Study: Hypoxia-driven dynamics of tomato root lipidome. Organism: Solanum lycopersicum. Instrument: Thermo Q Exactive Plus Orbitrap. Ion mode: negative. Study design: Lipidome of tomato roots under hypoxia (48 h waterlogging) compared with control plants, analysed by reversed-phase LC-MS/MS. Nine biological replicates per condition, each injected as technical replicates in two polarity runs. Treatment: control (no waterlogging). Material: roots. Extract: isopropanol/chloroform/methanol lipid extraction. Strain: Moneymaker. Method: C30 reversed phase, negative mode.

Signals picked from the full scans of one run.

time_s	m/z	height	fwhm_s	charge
62	197.118	6.5e4	10	-
62	305.013	6.2e4	8	-
62	187.941	5.3e4	6	-
64	483.246	4.4e5	8	-
64	251.017	3.4e5	8	-
64	271.028	2.7e5	8	-
64	229.144	2.6e5	13	-
64	152.034	2.4e5	8	-
64	316.026	2.2e5	8	-
64	303.145	1.8e5	10	-
64	185.118	1.6e5	10	-
64	194.927	1.4e5	6	-
64	273.044	1.2e5	10	-
64	318.043	8.5e4	14	-
64	188.949	6.2e4	10	-
65	321.007	1.8e5	6	-
65	199.133	1.8e5	11	-
65	239.072	1.5e5	6	-
65	166.050	1.2e5	14	-
65	749.285	9.4e4	8	-
65	272.036	9.1e4	6	-
65	255.066	8.6e4	11	-
65	165.978	6.2e4	6	-
65	329.197	6.1e4	11	-
67	193.086	2.7e5	13	-
67	243.160	2.4e5	13	-
67	423.164	1.3e5	10	-
67	795.275	9.0e4	11	-
69	387.287	3.2e5	6	-
69	392.094	2.9e5	10	-
69	295.155	2.7e5	14	-
69	223.134	2.6e5	8	-
69	257.176	2.0e5	8	-
69	318.192	1.8e5	6	-
69	325.166	1.7e5	18	-
69	255.160	1.5e5	14	-
69	299.150	1.5e5	14	-
69	435.224	1.2e5	10	-
69	552.076	1.1e5	11	1
69	343.213	1.1e5	16	-
69	287.223	1.0e5	11	-
69	211.133	9.8e4	13	-
69	279.160	8.9e4	13	-
69	273.171	8.9e4	16	-
69	409.096	8.6e4	8	-
69	451.164	8.0e4	8	-
69	296.150	6.3e4	8	-
69	213.149	6.3e4	13	-
70	901.447	4.4e5	6	-
70	400.042	3.2e5	5	-
70	333.136	3.2e5	5	-
70	251.165	3.1e5	10	1
70	201.149	3.0e5	8	-
70	242.082	2.4e5	8	-
70	571.367	2.3e5	5	-
70	414.076	2.1e5	8	-
70	413.079	1.9e5	5	-
70	271.191	1.8e5	8	-
70	195.138	1.5e5	8	-
70	357.229	1.4e5	10	-
70	207.139	1.4e5	10	-
70	209.154	1.2e5	10	-
70	285.207	1.2e5	13	-
70	313.239	1.0e5	14	-
70	533.313	9.9e4	6	-
70	283.192	9.8e4	10	-
70	281.176	8.7e4	13	-
70	158.970	8.6e4	11	-
70	113.024	8.5e4	8	-
70	355.176	8.3e4	10	-
70	355.213	7.5e4	13	-
70	245.176	6.9e4	16	-
70	360.276	6.9e4	8	-
70	511.096	6.7e4	6	-
70	299.223	6.6e4	11	-
70	225.149	6.0e4	16	-
72	194.081	3.2e5	10	-
72	122.897	3.1e5	8	-
72	329.152	2.5e5	10	1
72	265.291	2.3e5	10	-
72	201.801	2.2e5	6	-
72	425.990	2.1e5	6	-
72	239.067	1.9e5	10	-
72	169.863	1.5e5	6	-
72	215.165	9.3e4	13	-
72	249.150	7.6e4	8	-
72	439.065	6.6e4	6	-
73	257.819	4.1e5	6	-
73	205.839	4.0e5	6	-
73	255.822	3.8e5	5	-
73	207.836	3.4e5	6	-
73	153.867	3.0e5	8	-
73	170.832	3.0e5	8	-
73	132.899	2.3e5	10	-
73	168.835	2.0e5	10	-
73	155.864	1.9e5	6	-
73	323.811	1.7e5	6	-
73	169.833	1.6e5	6	-
73	137.891	1.5e5	10	-
73	454.018	1.4e5	6	-
73	172.829	1.4e5	8	-
73	234.819	1.4e5	10	-
73	243.033	1.3e5	10	-
73	428.070	1.1e5	11	-
73	293.140	9.7e4	10	-
73	418.041	9.7e4	8	-
73	160.841	9.1e4	6	-
73	150.888	9.1e4	10	-
73	196.854	5.7e4	14	-
75	293.870	3.9e5	8	1
75	179.891	3.8e5	8	-
75	100.924	3.6e5	10	-
75	163.896	2.3e5	8	-
75	277.875	1.8e5	13	1
75	314.766	1.3e5	6	-
75	288.031	1.3e5	6	-
75	443.823	1.2e5	6	-
75	181.889	1.2e5	6	-
75	440.193	1.1e5	10	-
75	329.846	1.0e5	6	-
75	215.868	8.6e4	6	-
75	445.820	7.4e4	6	-
75	165.893	7.2e4	8	-
75	135.901	7.2e4	8	-
75	394.187	6.1e4	8	-
75	118.898	5.3e4	6	-
77	508.180	1.4e5	8	-
78	144.916	9.0e4	16	-
80	115.915	8.3e4	11	-
82	394.079	2.3e5	14	1
83	131.914	4.0e5	23	-
83	114.933	3.8e5	18	-
83	101.940	2.6e5	152	-
83	350.046	2.4e5	15	1
83	226.978	1.9e5	43	-
83	265.287	1.1e5	10	-
83	258.057	9.3e4	13	-
83	524.048	8.2e4	8	-
83	171.946	6.5e4	31	-
83	422.230	6.1e4	15	-
83	481.202	6.0e4	9	-
85	305.049	1.4e5	16	-
85	287.904	9.3e4	13	-
85	410.071	7.3e4	10	-
85	143.936	5.5e4	15	-
86	416.024	8.5e4	13	1
86	217.853	6.6e4	54	-
86	315.254	6.6e4	39	-
86	401.881	6.5e4	16	-
90	100.924	4.1e5	13	-
90	160.917	2.3e5	15	-
90	279.072	1.4e5	10	-
90	128.034	8.2e4	26	-
90	137.023	7.4e4	26	-
92	132.915	5.8e4	29	-
93	130.928	3.5e5	13	-
93	160.934	1.9e5	42	-
93	351.091	1.8e5	20	1
93	102.931	1.5e5	31	-
93	144.916	1.4e5	19	-
93	146.938	8.8e4	83	-
93	148.938	7.9e4	42	-
93	277.145	7.3e4	8	-
93	193.931	5.9e4	18	-
95	216.853	2.4e5	62	-
95	271.064	1.8e5	17	-
95	397.226	6.6e4	9	-
95	115.925	6.2e4	61	-
95	158.990	6.0e4	46	-
95	115.923	1.4e5	57	-
95	115.880	1.2e5	26	-
95	115.961	1.2e5	8	-
95	215.845	1.2e5	52	-
95	144.927	1.2e5	30	-
95	144.867	1.0e5	15	-
95	158.980	6.5e4	22	-
95	116.887	5.8e4	11	-
97	562.315	1.7e5	24	1
97	115.915	1.3e5	29	-
97	144.865	1.2e5	21	-
97	312.172	9.6e4	18	-
97	295.228	8.9e4	22	-
99	131.914	4.2e5	8	-
99	325.184	3.3e5	37	-
99	201.858	2.2e5	126	-
99	316.062	2.1e5	17	-
99	144.917	1.5e5	30	-
99	393.105	9.1e4	8	-
99	442.108	7.1e4	6	-
99	249.149	7.0e4	6	-
99	315.771	5.9e4	8	-
101	474.263	2.1e5	21	1
102	311.169	4.1e5	35	-
102	158.981	9.3e4	21	-
102	116.931	7.8e4	36	-
102	222.158	6.0e4	19	-
102	132.927	5.8e4	23	-
103	116.886	6.4e4	23	-
104	131.914	4.2e5	15	-
104	292.204	1.5e5	22	-
104	158.968	7.6e4	18	-
104	234.158	6.1e4	18	-
105	100.924	4.3e5	10	1
105	130.928	3.4e5	29	-
105	101.923	1.6e5	40	-
105	128.927	9.3e4	57	-
105	267.160	7.5e4	20	-
106	221.154	3.2e5	20	-
106	134.921	2.2e5	50	-
106	274.896	1.1e5	48	-
106	158.967	8.5e4	10	-
107	115.924	1.6e5	122	-
107	291.160	1.1e5	24	-
107	297.171	5.5e4	19	-
109	115.915	1.4e5	18	-
109	235.926	1.3e5	277	-
109	112.980	7.2e4	42	-
110	145.926	2.6e5	249	-
110	115.916	1.1e5	9	-
111	353.200	1.2e5	11	-
113	116.924	8.6e4	26	-
113	305.896	8.4e4	70	-
113	148.938	8.1e4	11	-
113	134.926	7.8e4	90	-
113	116.931	6.8e4	256	-
114	421.227	2.3e5	16	-
116	144.980	6.3e4	4	-
116	415.881	1.0e5	76	-
117	442.108	5.6e4	13	-
122	256.906	2.6e5	78	-
122	301.904	1.6e5	102	1
122	146.930	1.3e5	125	-
122	197.856	1.2e5	112	-
122	101.923	1.2e5	156	-
122	115.915	1.2e5	10	-
122	299.776	1.0e5	24	-
122	296.178	7.7e4	11	-
122	401.881	7.6e4	18	-
122	293.196	5.7e4	14	-
122	293.162	5.5e4	15	-
123	260.899	1.5e5	79	-
123	526.315	1.2e5	24	1
123	187.926	1.1e5	124	-
123	326.188	7.6e4	15	-
124	198.864	1.1e5	79	-
124	202.857	5.6e4	65	-
126	214.909	6.3e4	24	-
127	244.848	1.6e5	83	-
127	115.960	1.1e5	9	-
127	287.904	1.0e5	77	-
127	115.880	8.9e4	12	-
127	337.205	7.4e4	10	-
127	191.924	5.4e4	29	-
128	114.933	3.8e5	45	-
128	144.916	1.3e5	41	-
128	438.263	1.3e5	20	1
128	115.915	1.2e5	12	-
128	148.938	8.8e4	38	-
128	228.853	7.8e4	118	-
128	151.988	7.0e4	176	-
128	163.896	6.1e4	70	-
129	250.145	1.5e5	23	-
130	131.914	3.2e5	3	-
131	130.928	2.6e5	5	-
133	100.924	3.7e5	7	-
135	146.922	2.0e5	4	-
135	571.289	1.3e5	17	-
135	193.930	6.9e4	7	-
136	115.915	1.1e5	13	-
138	383.187	8.4e4	29	-
138	115.915	1.0e5	11	-
139	193.930	7.4e4	15	-
140	115.960	9.0e4	10	-
140	144.980	8.7e4	10	-
140	115.880	8.1e4	9	-
141	213.918	1.2e5	52	-
141	194.929	1.1e5	196	-
142	115.915	1.1e5	5	-
144	115.878	9.8e4	6	-
145	190.920	2.3e5	273	-
145	371.886	1.2e5	38	-
145	115.879	9.9e4	5	-
145	299.096	9.7e4	19	-
147	131.914	3.4e5	11	-
147	101.932	4.2e5	33	-
147	148.918	1.6e5	251	-
147	144.917	1.3e5	20	-
147	115.915	1.2e5	16	-
147	483.273	1.0e5	20	-
147	191.919	9.1e4	63	-
147	112.980	5.6e4	17	-
148	319.231	2.1e5	21	-
149	115.916	9.0e4	6	-
149	144.978	1.1e5	19	-
149	115.959	1.0e5	13	-
149	113.023	8.4e4	21	-
150	339.200	2.1e5	37	1
151	134.893	3.8e5	6	-
151	100.924	3.5e5	5	-
151	117.924	1.4e5	6	-
151	144.917	1.2e5	19	-
153	337.205	7.1e4	11	1
156	344.093	1.4e5	20	1
157	112.980	5.8e4	8	-
158	144.980	6.9e4	6	-
158	116.968	5.5e4	45	-
158	585.304	5.6e4	18	1
159	115.880	9.6e4	7	-
159	112.980	6.0e4	14	-
159	112.946	5.8e4	18	-
161	241.913	7.2e4	41	-
161	100.924	3.8e5	5	-
161	113.023	9.2e4	5	-
161	193.930	6.4e4	10	-
162	115.959	9.1e4	5	-
162	144.865	8.8e4	6	-
164	173.925	4.1e5	120	-
164	148.938	8.2e4	5	-
165	115.880	1.1e5	5	-
165	144.867	1.0e5	14	-
166	342.855	1.4e5	190	-
166	144.917	1.2e5	20	-
167	100.924	3.6e5	7	-
167	115.960	1.1e5	23	-
167	144.978	1.0e5	22	1
167	116.924	7.2e4	28	-
167	454.284	5.9e4	12	-
169	144.917	1.4e5	14	-
171	115.915	1.2e5	32	-
171	130.928	2.9e5	59	-
171	193.930	7.0e4	11	-
173	144.917	1.2e5	12	-
173	401.881	5.8e4	39	-
174	131.914	3.6e5	24	-
174	190.927	1.3e5	187	-
174	112.980	5.4e4	21	-
177	100.924	3.9e5	11	-
177	117.924	1.4e5	138	-
177	572.384	1.2e5	14	-
177	115.878	1.1e5	11	-
177	144.865	1.0e5	11	-
177	112.945	5.5e4	11	-
177	575.396	9.3e4	25	-
178	566.346	9.7e4	26	1
178	213.918	1.0e5	27	1
178	128.927	7.9e4	19	-
179	112.980	5.6e4	18	-
181	131.914	3.2e5	3	-
182	115.960	1.1e5	8	-
182	118.931	7.1e4	45	-
182	144.867	1.0e5	10	-
182	112.946	5.9e4	10	-
183	144.917	1.1e5	11	-
183	148.938	8.2e4	26	-
184	134.893	3.7e5	3	-
184	146.922	1.6e5	9	-
184	100.924	3.5e5	5	-
184	484.331	2.4e5	11	-
184	115.915	1.0e5	25	-
184	821.418	8.3e4	15	-
186	115.916	8.0e4	6	-
186	144.917	1.0e5	8	-
187	257.908	4.0e5	169	-
187	100.924	3.3e5	6	-
187	144.916	1.1e5	21	-
187	144.979	9.6e4	5	-
189	213.918	1.1e5	4	-
190	323.206	7.5e4	10	-
191	322.214	2.3e5	12	-
191	557.359	1.0e5	17	-
192	196.921	1.3e5	233	-
192	115.879	1.1e5	15	-
192	144.865	9.3e4	15	-
192	219.071	6.1e4	15	1
192	219.166	6.4e4	15	-
193	289.846	8.7e4	98	1
193	103.039	6.2e4	94	-
194	100.924	3.4e5	6	-
194	718.430	1.2e5	12	1
194	341.857	1.2e5	126	-
194	524.299	8.4e4	12	-
194	630.378	7.5e4	8	1
194	580.362	6.8e4	7	-
194	193.930	6.7e4	11	-
194	340.860	6.2e4	15	-
195	130.928	2.1e5	6	-
195	147.920	1.6e5	312	-
195	115.915	9.1e4	6	-
200	148.938	7.0e4	17	-
201	213.918	1.1e5	81	-
201	144.979	9.2e4	7	-
201	130.928	2.4e5	3	-
202	144.917	1.1e5	10	-
202	115.915	9.6e4	9	-
203	100.924	3.8e5	5	-
203	115.915	9.9e4	9	-
203	466.294	4.0e5	26	1
203	131.914	3.2e5	6	-
203	130.928	2.2e5	7	-
203	194.035	6.2e4	345	-
